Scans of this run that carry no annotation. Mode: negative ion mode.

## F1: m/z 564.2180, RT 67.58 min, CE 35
161.9460 / 9
234.9682 / 17
255.1677 / 7
261.2045 / 7
269.1808 / 48
270.0488 / 63
271.1321 / 8
271.9103 / 9
415.1927 / 9
433.2377 / 11
444.1478 / 13
456.4916 / 7
467.1994 / 7
469.3784 / 100
485.2117 / 15
488.4127 / 29
489.5244 / 10
510.4892 / 8
511.2407 / 22
518.8604 / 12
521.4324 / 90
527.2523 / 8
528.1961 / 13
529.3028 / 22
533.5986 / 28
545.2280 / 25
546.2892 / 16
547.2433 / 68

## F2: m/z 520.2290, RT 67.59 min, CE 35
397.4119 / 4
409.1683 / 5
440.3347 / 5
441.3619 / 4
466.2697 / 7
484.3552 / 100
502.1354 / 6

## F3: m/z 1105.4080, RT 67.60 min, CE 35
713.1893 / 5
725.4457 / 7
726.4224 / 7
861.3188 / 5
862.4507 / 9
882.1349 / 4
891.3800 / 7
892.4819 / 5
909.2916 / 24
910.3706 / 26
912.3798 / 4
924.3059 / 6
963.3683 / 14
964.4319 / 22
1039.4456 / 9
1040.3677 / 16
1057.5193 / 70
1058.4658 / 100
1069.3141 / 13
1070.3982 / 16
1087.4545 / 77
1088.4067 / 96

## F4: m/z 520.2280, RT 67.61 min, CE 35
409.2376 / 4
440.3809 / 7
466.4408 / 4
484.2592 / 100

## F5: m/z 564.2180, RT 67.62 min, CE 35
234.7742 / 4
269.2275 / 30
270.2313 / 11
271.2830 / 28
291.1998 / 8
300.2520 / 12
305.9961 / 5
317.2537 / 5
409.9612 / 8
417.3989 / 10
423.2566 / 5
433.1367 / 4
445.3826 / 5
467.3012 / 6
469.3411 / 74
469.9454 / 6
487.5325 / 5
491.2682 / 17
507.4490 / 5
511.1373 / 4
512.3166 / 7
519.4893 / 7
521.1349 / 100
521.8062 / 7
529.2743 / 13
543.2173 / 4
547.1792 / 39

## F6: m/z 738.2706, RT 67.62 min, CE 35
544.3058 / 4
562.3479 / 60
576.3149 / 15
602.1447 / 5
662.2462 / 100
694.2640 / 59
706.1696 / 24
720.2726 / 51

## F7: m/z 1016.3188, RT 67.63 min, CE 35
645.2357 / 4
738.2775 / 11
756.3154 / 19
774.1405 / 100
972.3813 / 21
998.3590 / 10

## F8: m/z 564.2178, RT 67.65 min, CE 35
217.0109 / 10
234.9442 / 6
269.1570 / 10
269.9929 / 24
270.9374 / 31
273.2561 / 7
295.2530 / 7
307.1564 / 10
313.1459 / 9
357.2487 / 5
382.9847 / 7
395.0758 / 6
403.3649 / 6
417.1914 / 19
433.1381 / 8
469.4302 / 44
479.3586 / 10
485.2985 / 7
503.2784 / 8
505.1978 / 7
519.0244 / 14
521.3964 / 100
528.4327 / 5
533.0808 / 5
545.2864 / 8
546.2348 / 7
547.3867 / 56
555.7711 / 7

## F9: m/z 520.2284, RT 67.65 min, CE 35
397.3223 / 5
440.4189 / 5
441.3187 / 5
484.3109 / 100

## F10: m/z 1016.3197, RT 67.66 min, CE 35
645.1798 / 5
720.1713 / 8
738.3005 / 10
756.3339 / 20
773.3865 / 15
774.2453 / 100
972.3962 / 27
998.4354 / 13

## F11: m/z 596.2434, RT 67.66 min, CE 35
222.9309 / 5
241.1078 / 52
272.1357 / 19
275.1572 / 8
289.1534 / 6
310.2188 / 100
323.2037 / 27
336.0427 / 5
346.1111 / 48
354.1207 / 52
355.3804 / 5
390.3259 / 10
453.2657 / 10
490.2714 / 8
498.2700 / 19
534.1890 / 12
536.2084 / 4
552.3013 / 32
563.3735 / 6
564.2620 / 15
575.4344 / 4
578.2515 / 14

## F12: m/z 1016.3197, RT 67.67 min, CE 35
645.2333 / 6
720.4115 / 10
721.3965 / 5
738.3152 / 10
739.2755 / 8
756.1669 / 14
757.1545 / 14
774.2698 / 100
775.2593 / 73
972.4995 / 16
973.4646 / 30
998.3220 / 10
999.3278 / 19

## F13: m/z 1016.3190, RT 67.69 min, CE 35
720.2196 / 7
738.3502 / 7
756.0958 / 16
773.5310 / 9
774.2438 / 100
972.3199 / 22
998.3599 / 13

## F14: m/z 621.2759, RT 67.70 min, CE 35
197.9602 / 7
215.1150 / 6
233.0360 / 5
307.2218 / 6
313.1630 / 5
325.2377 / 42
343.2368 / 10
361.1995 / 100
379.1656 / 85
413.2287 / 4
524.8619 / 4
525.6691 / 6
541.5042 / 8
575.3630 / 8
577.3358 / 37
585.3536 / 13
603.5296 / 10

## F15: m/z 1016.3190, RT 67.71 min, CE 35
609.2811 / 5
645.1973 / 7
720.0259 / 6
738.2686 / 9
739.1948 / 5
756.1852 / 16
757.2421 / 11
774.2069 / 100
775.2911 / 53
972.3965 / 16
973.4194 / 21
998.2167 / 9
999.4213 / 11

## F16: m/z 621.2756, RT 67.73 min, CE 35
198.0992 / 5
233.0281 / 4
307.2012 / 8
325.2183 / 37
343.1438 / 12
361.2714 / 97
379.1782 / 100
413.2314 / 7
431.3150 / 5
446.8279 / 5
455.2025 / 5
525.2405 / 7
541.4617 / 13
567.5125 / 5
577.3201 / 37
585.4229 / 15
603.3538 / 13

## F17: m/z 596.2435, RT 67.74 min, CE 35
208.7722 / 7
235.0968 / 9
241.2428 / 49
254.0023 / 14
272.2815 / 28
310.1162 / 100
323.1431 / 26
333.0607 / 6
334.3365 / 7
336.0677 / 14
346.2306 / 51
354.1804 / 38
367.3266 / 6
390.3575 / 8
399.2200 / 7
444.2972 / 10
484.0481 / 8
498.2647 / 15
516.3351 / 7
520.4338 / 11
534.4499 / 31
552.3244 / 64
564.0648 / 9
573.3497 / 6
575.4576 / 7
576.5580 / 10
577.8041 / 17
578.4964 / 24

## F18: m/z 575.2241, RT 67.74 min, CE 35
395.2051 / 5
401.1675 / 20
413.3293 / 13
439.1713 / 5
457.1652 / 100
495.4797 / 6
503.1920 / 5
513.2651 / 9
531.4325 / 30
539.2291 / 9
557.1926 / 32

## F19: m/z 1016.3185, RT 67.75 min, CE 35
720.1801 / 10
738.2183 / 8
739.1997 / 11
756.2220 / 13
757.3333 / 15
774.2136 / 81
775.2491 / 100
972.6575 / 13
973.4259 / 26
999.4355 / 14

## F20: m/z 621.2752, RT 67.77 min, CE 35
198.1418 / 6
307.1906 / 5
325.2064 / 56
343.1313 / 9
361.1006 / 98
379.2441 / 100
439.1473 / 5
525.4672 / 8
541.4561 / 10
560.1122 / 4
577.4368 / 46
585.5512 / 15
602.8909 / 7
603.4937 / 7

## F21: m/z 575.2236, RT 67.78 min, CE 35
401.2514 / 35
413.3314 / 15
439.3009 / 7
457.2494 / 100
513.2004 / 11
531.2889 / 33
556.7814 / 10
557.4810 / 8

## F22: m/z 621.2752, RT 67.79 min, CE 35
178.0405 / 4
196.9233 / 4
198.1473 / 10
233.0304 / 5
307.2168 / 7
325.1348 / 61
326.1812 / 9
342.6793 / 5
343.3630 / 15
361.1348 / 100
362.1523 / 34
379.1664 / 98
380.2743 / 22
387.4355 / 5
412.9808 / 7
419.4055 / 4
455.1462 / 7
525.2936 / 10
526.4938 / 4
541.6271 / 7
542.5079 / 5
567.4261 / 5
576.5307 / 7
577.3920 / 37
578.4340 / 29
585.3511 / 24
586.4264 / 7
603.2110 / 8

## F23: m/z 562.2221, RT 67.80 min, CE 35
269.1004 / 100
311.1492 / 12
363.2417 / 4
392.3090 / 5
431.3073 / 6
500.5593 / 5
515.4231 / 5
518.3234 / 34
526.4007 / 9
544.0414 / 24

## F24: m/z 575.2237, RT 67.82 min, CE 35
395.2861 / 4
401.2869 / 26
413.3849 / 12
439.2081 / 12
453.3432 / 7
457.1946 / 100
503.4834 / 5
513.2849 / 10
531.4337 / 18
557.1282 / 23

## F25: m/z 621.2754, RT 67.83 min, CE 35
180.1749 / 5
198.0104 / 4
307.2202 / 4
325.2274 / 60
326.2122 / 36
343.2964 / 12
344.1918 / 12
361.1109 / 73
362.2306 / 63
366.1730 / 7
379.1922 / 100
380.2130 / 55
439.3397 / 9
455.5447 / 8
457.3957 / 7
525.5892 / 5
526.4088 / 8
541.4778 / 5
542.4363 / 9
568.3521 / 13
575.4333 / 8
577.2896 / 22
578.3577 / 70
585.4623 / 19
586.2991 / 13
603.5280 / 9
604.4875 / 10
605.7388 / 5

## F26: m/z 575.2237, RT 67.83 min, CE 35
402.3550 / 18
413.2090 / 7
414.3035 / 10
439.2404 / 14
440.0737 / 10
457.2350 / 49
458.3647 / 100
513.3874 / 6
514.3547 / 5
531.5564 / 8
532.3826 / 14
557.3168 / 8
558.1432 / 31

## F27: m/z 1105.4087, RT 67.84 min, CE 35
713.2059 / 5
714.4636 / 24
715.3335 / 8
863.5204 / 17
875.2883 / 5
893.4554 / 16
909.4196 / 10
910.4481 / 13
911.3730 / 38
925.4292 / 6
964.4073 / 18
965.4274 / 25
1011.4189 / 5
1041.4474 / 8
1058.6460 / 14
1059.3916 / 100
1071.4436 / 14
1088.7512 / 19
1089.4806 / 81

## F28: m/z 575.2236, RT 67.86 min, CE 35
401.2810 / 9
402.2604 / 28
413.6763 / 5
414.3486 / 7
440.4291 / 8
454.3555 / 7
457.2204 / 32
458.3093 / 100
496.2549 / 5
503.7228 / 5
514.3701 / 11
531.7688 / 6
532.4454 / 21
540.1100 / 5
557.8215 / 22
558.4516 / 10

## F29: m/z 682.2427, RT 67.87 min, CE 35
290.0504 / 5
308.2422 / 16
334.1901 / 6
352.3012 / 14
370.1829 / 14
388.0694 / 77
406.1738 / 74
424.2161 / 100
553.0330 / 4
646.2433 / 5
664.1560 / 35

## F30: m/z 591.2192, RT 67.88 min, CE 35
351.1747 / 13
373.1613 / 5
385.2427 / 6
397.2759 / 34
411.2145 / 25
417.3695 / 16
429.4255 / 12
441.2047 / 100
455.2942 / 10
473.1302 / 20
485.4562 / 7
503.4348 / 5
529.3795 / 20
545.4104 / 7
547.0736 / 21
572.8183 / 6
573.5010 / 6

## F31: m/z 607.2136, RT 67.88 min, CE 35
261.1079 / 8
270.7774 / 23
298.1524 / 8
313.1625 / 11
379.1140 / 15
380.2010 / 7
383.3561 / 9
387.1414 / 8
389.3993 / 17
413.0979 / 21
427.3531 / 9
433.3506 / 12
437.1249 / 8
445.2090 / 100
460.2682 / 10
471.2855 / 15
474.4189 / 10
477.9857 / 20
501.3109 / 12
511.5053 / 15
528.3414 / 11
545.2591 / 25
547.2302 / 16
561.3724 / 13
562.4459 / 23
563.3336 / 73
565.4552 / 16
589.2492 / 37

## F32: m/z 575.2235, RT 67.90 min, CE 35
401.3670 / 9
402.3295 / 19
413.3057 / 12
414.2726 / 13
439.1759 / 9
440.2760 / 13
454.4794 / 10
457.2630 / 93
458.2066 / 100
503.2239 / 7
513.5056 / 8
514.3015 / 15
531.3939 / 15
532.3678 / 18
557.3367 / 8
558.2702 / 24

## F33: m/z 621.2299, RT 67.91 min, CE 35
195.9790 / 4
197.0526 / 4
198.0828 / 7
214.1991 / 4
232.9174 / 8
281.2528 / 4
285.0614 / 11
307.1777 / 15
325.1917 / 31
343.2319 / 18
361.0958 / 100
379.2593 / 78
387.3164 / 7
413.2592 / 4
439.1027 / 5
455.3798 / 9
489.2097 / 7
525.3461 / 7
541.3868 / 11
575.2403 / 11
577.3552 / 53
585.3422 / 20
603.2812 / 5

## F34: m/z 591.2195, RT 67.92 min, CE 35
312.1726 / 13
351.2703 / 16
379.3425 / 4
384.9885 / 8
389.1313 / 4
397.3393 / 49
411.3049 / 26
417.4279 / 13
423.0259 / 5
429.3129 / 7
441.2172 / 100
455.2437 / 10
473.2043 / 26
529.1944 / 13
545.3741 / 18
547.2720 / 24
573.0546 / 6

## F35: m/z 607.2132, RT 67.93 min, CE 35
232.2024 / 13
253.1792 / 14
271.1821 / 18
299.3394 / 17
351.3253 / 12
355.3057 / 45
365.3249 / 19
367.2178 / 12
401.4761 / 26
407.6882 / 21
427.2043 / 27
432.8393 / 29
433.4459 / 17
444.4669 / 21
445.2279 / 100
471.1527 / 30
499.2005 / 13
519.3826 / 16
538.3771 / 11
545.4358 / 48
547.3998 / 30
562.7795 / 26
563.5311 / 41
564.3606 / 12
565.3321 / 28
588.3395 / 13
589.1857 / 56
597.4003 / 21

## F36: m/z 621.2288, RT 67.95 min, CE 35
179.9293 / 5
197.1411 / 4
281.1906 / 4
285.2104 / 10
307.2667 / 5
313.2981 / 7
325.1663 / 60
343.1908 / 13
361.2304 / 88
379.2294 / 100
385.2435 / 4
455.3212 / 12
525.4520 / 13
555.7960 / 9
561.2413 / 5
574.3962 / 6
575.4033 / 16
577.3770 / 54
585.4672 / 12
603.0687 / 14

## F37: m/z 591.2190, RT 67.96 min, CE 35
312.1749 / 7
351.2714 / 10
371.4003 / 5
379.3069 / 5
385.4661 / 7
397.3527 / 52
411.1959 / 13
417.3219 / 30
429.3058 / 15
441.2008 / 100
455.0867 / 7
473.1622 / 16
475.2139 / 4
485.3878 / 4
515.5984 / 7
529.4234 / 10
545.3621 / 10
547.1911 / 21
573.2915 / 9

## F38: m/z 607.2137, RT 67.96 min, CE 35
200.8490 / 7
295.1769 / 7
337.7038 / 8
351.2337 / 5
355.4251 / 8
399.4639 / 5
415.3570 / 5
417.3004 / 7
421.2347 / 9
427.3245 / 22
433.2907 / 8
445.3040 / 100
455.2843 / 8
460.4464 / 5
468.3459 / 12
471.1044 / 16
485.3531 / 6
487.3062 / 11
527.5041 / 5
529.5959 / 8
531.8510 / 5
545.3297 / 21
547.3184 / 8
563.3530 / 43
588.6331 / 16
589.2956 / 15
590.5082 / 10
597.0051 / 10

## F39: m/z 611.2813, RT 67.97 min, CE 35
241.1525 / 11
277.3354 / 16
295.3511 / 53
296.7083 / 16
332.1337 / 12
353.3901 / 15
389.4784 / 25
395.0990 / 13
414.1304 / 23
415.3474 / 45
419.0999 / 36
431.4240 / 100
447.1509 / 24
449.4202 / 16
483.3694 / 16
494.5112 / 20
513.5361 / 18
517.0923 / 14
523.3486 / 13
531.3622 / 37
534.7476 / 26
551.2899 / 25
565.7504 / 28
575.3484 / 54
583.5320 / 12
587.7330 / 23
593.3079 / 32
594.1773 / 34

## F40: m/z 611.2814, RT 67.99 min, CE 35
178.7826 / 32
284.0925 / 11
295.2735 / 26
296.9963 / 18
311.2189 / 10
339.1210 / 10
353.1129 / 21
396.9804 / 9
404.3882 / 20
431.2795 / 22
458.1893 / 21
461.0346 / 12
465.2460 / 10
507.2903 / 43
516.9174 / 9
519.3991 / 18
524.3776 / 18
525.2276 / 13
531.5815 / 9
550.1975 / 38
566.4360 / 16
567.3771 / 47
573.6732 / 11
578.4072 / 23
579.9644 / 23
581.3231 / 32
593.3470 / 100
608.9980 / 13

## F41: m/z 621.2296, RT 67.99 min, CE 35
197.0751 / 5
277.0921 / 4
285.2768 / 7
307.2346 / 6
325.1721 / 65
343.0900 / 28
361.2313 / 71
378.2987 / 12
379.2111 / 100
387.1943 / 7
401.1411 / 6
432.3745 / 6
504.4675 / 5
525.5080 / 8
574.9509 / 14
575.7059 / 19
577.2891 / 42
578.4089 / 6
585.3840 / 10
603.1766 / 18

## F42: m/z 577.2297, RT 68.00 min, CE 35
370.3073 / 11
379.3198 / 5
387.3141 / 16
401.3386 / 11
402.4304 / 28
403.2374 / 70
415.3925 / 5
417.3824 / 4
427.5060 / 5
440.3962 / 4
441.2141 / 6
455.5416 / 4
457.5053 / 28
458.5151 / 76
459.3659 / 100
477.3809 / 4
497.2503 / 5
504.3184 / 14
513.2133 / 8
515.3566 / 34
517.2335 / 6
530.9965 / 13
532.4766 / 10
533.2814 / 22
541.3448 / 7
559.0164 / 48
560.1584 / 8
561.8610 / 9

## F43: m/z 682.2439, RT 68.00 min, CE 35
290.1623 / 4
308.3078 / 16
334.1495 / 4
352.2731 / 6
370.1476 / 6
388.1218 / 78
389.1848 / 42
406.1547 / 81
407.2471 / 37
424.1921 / 100
425.0835 / 64
554.5665 / 7
566.2021 / 5
618.7631 / 7
647.5098 / 9
664.2792 / 15
665.3220 / 21

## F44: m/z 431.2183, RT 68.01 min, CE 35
173.0895 / 4
188.0522 / 30
228.9956 / 5
235.1054 / 5
246.2481 / 5
257.1938 / 73
259.1788 / 84
261.2773 / 10
268.2285 / 5
269.1908 / 26
272.1735 / 10
279.0845 / 12
286.2415 / 100
304.2542 / 11
312.2142 / 8
344.3588 / 5
355.3702 / 41
368.7856 / 8
369.3948 / 68
372.2941 / 24
380.9133 / 6
387.3650 / 76
395.2716 / 8
413.2742 / 11

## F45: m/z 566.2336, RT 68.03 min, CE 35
173.0742 / 10
179.0764 / 20
217.8348 / 10
254.1775 / 25
269.1099 / 18
272.2345 / 90
306.1319 / 21
308.1101 / 100
399.2183 / 10
442.3715 / 12
446.1908 / 17
459.4205 / 18
470.2247 / 43
472.2097 / 17
484.3322 / 15
486.3305 / 20
504.5186 / 14
520.2889 / 25
522.4786 / 25
525.8766 / 15
528.4464 / 12
534.2853 / 13
538.0722 / 15
539.3511 / 14
547.6905 / 11
548.4235 / 22
556.9104 / 53
557.5338 / 46

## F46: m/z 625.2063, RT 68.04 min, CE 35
341.1538 / 97
353.2444 / 5
367.1972 / 100
446.3602 / 5
461.2795 / 80
505.2446 / 54

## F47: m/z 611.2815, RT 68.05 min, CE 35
258.9099 / 24
333.2854 / 27
385.4714 / 12
396.6981 / 27
428.5059 / 16
431.2537 / 16
435.4461 / 10
436.3126 / 8
446.3210 / 21
447.3275 / 10
461.3575 / 8
480.5044 / 19
488.3068 / 9
524.5499 / 23
533.3090 / 8
548.9367 / 8
550.1364 / 14
551.2310 / 74
561.3891 / 44
565.1042 / 16
565.7189 / 11
567.4356 / 46
574.8320 / 13
583.2371 / 21
591.0960 / 21
593.1173 / 100
593.8477 / 8
596.1573 / 45

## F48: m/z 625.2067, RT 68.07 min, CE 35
326.2465 / 4
341.1834 / 100
367.1557 / 94
446.1360 / 5
461.2187 / 84
505.2439 / 48

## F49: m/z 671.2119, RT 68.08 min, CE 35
308.1292 / 19
309.2142 / 13
311.9124 / 11
355.2541 / 9
391.3087 / 8
430.1326 / 9
434.4015 / 10
465.3464 / 6
479.1482 / 10
485.1973 / 7
510.2446 / 13
519.4363 / 9
533.1957 / 13
553.0831 / 6
557.1950 / 9
558.9430 / 9
563.0930 / 8
575.3394 / 72
586.0457 / 13
597.4265 / 11
618.5469 / 9
624.8061 / 19
627.0162 / 23
641.0999 / 6
646.6202 / 23
653.2804 / 100
654.8271 / 27
656.3260 / 17

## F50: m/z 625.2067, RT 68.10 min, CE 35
341.1836 / 100
342.2942 / 17
353.1386 / 5
367.1472 / 90
368.1744 / 19
461.2462 / 78
462.2110 / 17
505.2025 / 60
506.2563 / 13

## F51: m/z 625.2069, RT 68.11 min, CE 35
341.1758 / 100
353.2172 / 6
367.1413 / 93
461.2387 / 82
505.2722 / 53

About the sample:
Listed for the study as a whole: Petroselinum crispum, blank sample
MS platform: LTQ-FT (Thermo Fisher Scientific)
Sample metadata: tissue: root; treatment: cultivation shelf grown, 34S labeled; cultivar: Paramount; organism: Petroselinum crispum
Title: LC-MS analysis of parsley
